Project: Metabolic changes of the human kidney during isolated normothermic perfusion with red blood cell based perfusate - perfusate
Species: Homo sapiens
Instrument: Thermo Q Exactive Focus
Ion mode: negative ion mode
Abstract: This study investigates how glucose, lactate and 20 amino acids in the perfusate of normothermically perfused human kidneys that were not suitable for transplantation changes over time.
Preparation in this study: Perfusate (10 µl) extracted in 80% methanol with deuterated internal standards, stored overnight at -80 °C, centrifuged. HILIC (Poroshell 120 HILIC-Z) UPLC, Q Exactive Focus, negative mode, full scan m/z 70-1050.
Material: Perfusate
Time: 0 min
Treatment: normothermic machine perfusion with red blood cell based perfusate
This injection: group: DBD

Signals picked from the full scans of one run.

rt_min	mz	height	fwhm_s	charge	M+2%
4.68	223.082	7.8e4	45	-	-
4.78	217.854	3.1e4	89	-	-
4.82	99.006	5.3e4	66	-	-
4.86	85.999	1.1e5	300	-	-
4.86	107.016	2.9e4	48	-	-
4.88	127.001	1.5e5	79	-	-
4.88	176.983	5.2e4	56	-	-
4.88	357.937	3.5e4	70	-	-
4.90	166.054	1.8e5	28	-	-
5.05	152.939	3.5e4	52	-	-
5.09	96.986	8.6e4	316	-	-
5.14	183.934	5.1e4	92	-	-
5.16	105.017	5.6e4	43	-	-
5.18	89.002	3.1e4	2	-	-
5.20	218.876	1.0e5	159	-	-
5.20	189.861	1.4e5	194	-	-
5.20	191.858	9.9e4	181	-	-
5.21	245.895	1.6e5	52	-	-
5.21	115.040	1.5e5	47	-	-
5.22	216.853	1.3e5	137	-	-
5.22	220.873	3.7e4	35	-	-
5.23	119.000	2.9e4	18	-	-
5.27	216.880	2.0e5	157	-	-
5.27	147.066	1.0e5	57	-	-
5.28	89.047	7.1e4	3	-	-
5.29	137.072	5.1e4	251	-	-
5.32	89.001	8.7e4	3	-	-
5.33	89.046	1.0e5	3	-	-
5.34	92.034	4.9e4	2	-	-
5.35	333.131	3.3e4	250	-	-
5.36	89.047	1.1e5	5	-	-
5.39	89.001	1.0e5	3	-	-
5.40	92.034	5.3e4	3	-	-
5.40	145.050	3.8e4	119	-	-
5.43	210.088	1.4e5	251	-	-
5.43	160.954	8.8e4	269	-	-
5.43	89.006	2.8e4	3	-	-
5.44	145.077	1.3e5	334	-	-
5.44	89.046	1.6e5	2	-	-
5.45	188.049	3.7e4	4	-	-
5.46	89.047	1.6e5	1	-	-
5.47	241.030	3.1e4	73	-	-
5.47	89.001	1.5e5	1	-	-
5.50	92.034	5.4e4	3	-	-
5.50	239.103	3.9e4	41	-	-
5.51	319.152	4.6e4	218	-	-
5.52	89.047	2.0e5	6	-	-
5.52	92.034	6.2e4	3	-	-
5.53	89.002	1.9e5	7	-	-
5.54	151.042	4.8e4	17	-	-
5.55	253.119	4.9e4	42	-	-
5.55	119.069	2.9e4	21	-	-
5.56	288.986	1.7e5	45	-	-
5.56	313.051	5.3e4	33	-	-
5.56	188.049	5.2e4	5	-	-
5.57	146.025	5.5e4	275	-	-
5.58	148.980	1.3e5	57	-	-
5.58	202.041	6.5e4	31	-	-
5.58	192.998	3.9e4	37	-	-
5.59	292.923	3.0e4	38	-	-
5.59	180.059	1.3e5	40	-	-
5.59	115.921	6.7e4	69	-	-
5.59	89.006	3.4e4	3	-	-
5.60	89.002	1.8e5	4	-	-
5.60	188.949	9.8e4	41	-	-
5.62	92.034	6.6e4	5	-	-
5.62	213.004	6.0e4	38	-	-
5.62	161.913	1.8e5	151	-	-
5.62	214.946	1.0e5	49	-	-
5.62	231.048	3.8e4	32	-	-
5.62	215.074	3.0e4	21	-	-
5.63	89.002	2.2e5	14	-	-
5.63	205.052	4.3e4	29	-	-
5.63	89.006	4.2e4	5	-	-
5.63	89.043	4.1e4	6	-	-
5.64	125.001	9.8e4	52	-	-
5.65	89.046	2.0e5	2	-	-
5.66	180.078	6.1e4	198	-	-
5.66	151.042	5.3e4	12	-	-
5.67	194.093	5.9e4	235	-	-
5.67	131.061	4.9e4	214	-	-
5.67	287.989	4.6e4	37	-	-
5.67	150.112	3.1e4	45	-	-
5.68	174.002	2.0e5	63	-	-
5.68	135.027	8.6e4	42	-	-
5.68	92.034	6.2e4	4	-	-
5.68	186.972	3.9e4	25	-	-
5.68	236.008	3.1e4	50	-	-
5.69	149.108	2.6e5	262	-	-
5.69	114.024	5.7e4	43	-	-
5.69	71.014	4.0e4	50	-	-
5.69	126.998	3.8e4	43	-	-
5.69	270.975	3.9e4	38	-	-
5.69	925.705	3.4e4	31	-	-
5.70	277.073	1.6e5	55	-	-
5.70	211.008	4.1e4	53	-	-
5.70	156.056	3.2e4	24	-	-
5.71	174.040	5.1e4	49	-	-
5.71	161.072	4.3e4	234	-	-
5.71	91.031	3.3e4	38	-	-
